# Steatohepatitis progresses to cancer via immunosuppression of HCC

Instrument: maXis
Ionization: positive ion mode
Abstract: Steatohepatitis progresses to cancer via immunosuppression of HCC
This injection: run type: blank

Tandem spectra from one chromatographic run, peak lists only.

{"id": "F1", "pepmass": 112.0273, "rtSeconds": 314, "peaks": {"75.0453": 0.102,"81.0095": 0.105,"88.0020": 0.090,"89.0041": 0.109,"90.0148": 0.139,"93.0216": 0.094,"97.0266": 0.154,"98.0065": 0.098,"99.0196": 0.109,"106.0278": 0.124,"109.0154": 0.113,"112.0269": 1.000}}

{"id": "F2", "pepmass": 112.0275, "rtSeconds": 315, "peaks": {"78.9998": 0.055,"79.0194": 0.122,"81.0098": 0.080,"84.0142": 0.199,"87.0026": 0.098,"88.0034": 0.101,"90.0141": 0.089,"98.0196": 0.098,"99.0176": 0.248,"107.0143": 0.101,"109.0288": 0.110,"112.0268": 1.000}}

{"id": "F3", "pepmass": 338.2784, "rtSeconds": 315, "peaks": {"109.0648": 0.045,"111.0194": 0.035,"151.0010": 0.045,"153.1234": 0.031,"166.1255": 0.059,"169.0196": 0.038,"177.1541": 0.045,"181.9315": 0.045,"184.9902": 0.042,"197.1249": 0.029,"226.1505": 0.279,"230.7518": 0.057,"232.1186": 0.046,"244.9955": 0.045,"253.9965": 0.043,"260.9217": 0.034,"267.2007": 0.035,"269.1956": 0.049,"275.0437": 0.032,"276.1118": 0.049,"279.0385": 0.032,"288.8757": 0.032,"293.1741": 0.045,"300.1317": 0.034,"302.9466": 0.042,"304.2442": 0.043,"310.2521": 0.046,"338.2788": 1.000}}

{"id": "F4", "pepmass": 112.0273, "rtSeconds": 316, "peaks": {"75.0105": 0.136,"81.0078": 0.056,"84.0138": 0.134,"88.0210": 0.028,"93.0162": 0.114,"99.0209": 0.287,"106.0158": 0.069,"107.0138": 0.065,"110.0278": 0.071,"112.0273": 1.000}}

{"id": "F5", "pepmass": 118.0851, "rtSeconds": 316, "peaks": {"98.0170": 0.080,"107.0215": 0.131,"112.9895": 0.052,"118.0844": 1.000}}

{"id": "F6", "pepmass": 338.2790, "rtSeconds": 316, "peaks": {"124.0720": 0.057,"150.1315": 0.049,"151.0934": 0.068,"153.1244": 0.053,"159.0355": 0.049,"161.1276": 0.074,"169.0168": 0.098,"172.9521": 0.047,"184.0333": 0.060,"194.9801": 0.072,"197.1241": 0.043,"204.1126": 0.053,"218.0867": 0.079,"225.0344": 0.043,"226.1558": 0.274,"227.1491": 0.047,"229.9492": 0.057,"233.0276": 0.049,"244.9976": 0.068,"262.0151": 0.049,"266.9449": 0.049,"278.9919": 0.047,"279.0484": 0.072,"285.0778": 0.045,"302.0517": 0.053,"303.1599": 0.089,"314.9978": 0.045,"338.2755": 1.000}}

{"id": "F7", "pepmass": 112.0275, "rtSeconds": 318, "peaks": {"79.0175": 0.082,"90.0147": 0.190,"97.0087": 0.102,"98.0173": 0.088,"99.0197": 0.202,"100.9397": 0.044,"102.0278": 0.091,"106.0107": 0.111,"107.0227": 0.094,"109.0206": 0.082,"110.0249": 0.079,"112.0269": 1.000}}

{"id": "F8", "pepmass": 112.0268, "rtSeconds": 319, "peaks": {"84.0124": 0.134,"93.0216": 0.419,"93.9990": 0.134,"99.0185": 0.130,"103.0181": 0.138,"112.0255": 1.000}}

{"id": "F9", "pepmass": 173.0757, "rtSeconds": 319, "peaks": {"88.0192": 0.092,"97.0976": 0.112,"121.0144": 0.155,"131.9295": 0.471,"131.9716": 0.112,"131.9949": 0.131,"149.9320": 0.087,"150.0092": 0.257,"151.9371": 0.092,"167.0045": 0.058,"167.9628": 0.058,"173.0754": 1.000}}

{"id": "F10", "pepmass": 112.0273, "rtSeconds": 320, "peaks": {"75.0108": 0.036,"84.0146": 0.044,"89.0124": 0.069,"89.0218": 0.061,"93.0212": 0.117,"97.0077": 0.044,"98.0165": 0.057,"99.0185": 0.198,"101.0111": 0.090,"103.0233": 0.050,"106.0334": 0.038,"107.0085": 0.038,"107.0239": 0.035,"112.0272": 1.000}}

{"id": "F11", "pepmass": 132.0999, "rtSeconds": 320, "peaks": {"85.9582": 0.054,"86.0964": 1.000,"87.0990": 0.059,"90.9462": 0.078,"120.0249": 0.138,"132.1007": 0.854}}

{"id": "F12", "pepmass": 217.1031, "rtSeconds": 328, "peaks": {"91.0528": 0.155,"106.0491": 0.136,"109.1009": 0.083,"125.0547": 0.165,"130.9936": 0.092,"139.9995": 0.151,"155.8794": 0.087,"156.0331": 0.165,"161.0608": 0.083,"167.9094": 0.194,"170.0565": 0.136,"172.0255": 0.141,"173.0432": 0.204,"175.1024": 0.160,"175.9572": 0.180,"177.0043": 0.126,"177.0361": 0.151,"177.9498": 0.121,"186.0967": 0.058,"195.0179": 0.107,"211.1363": 0.107,"217.1038": 1.000}}
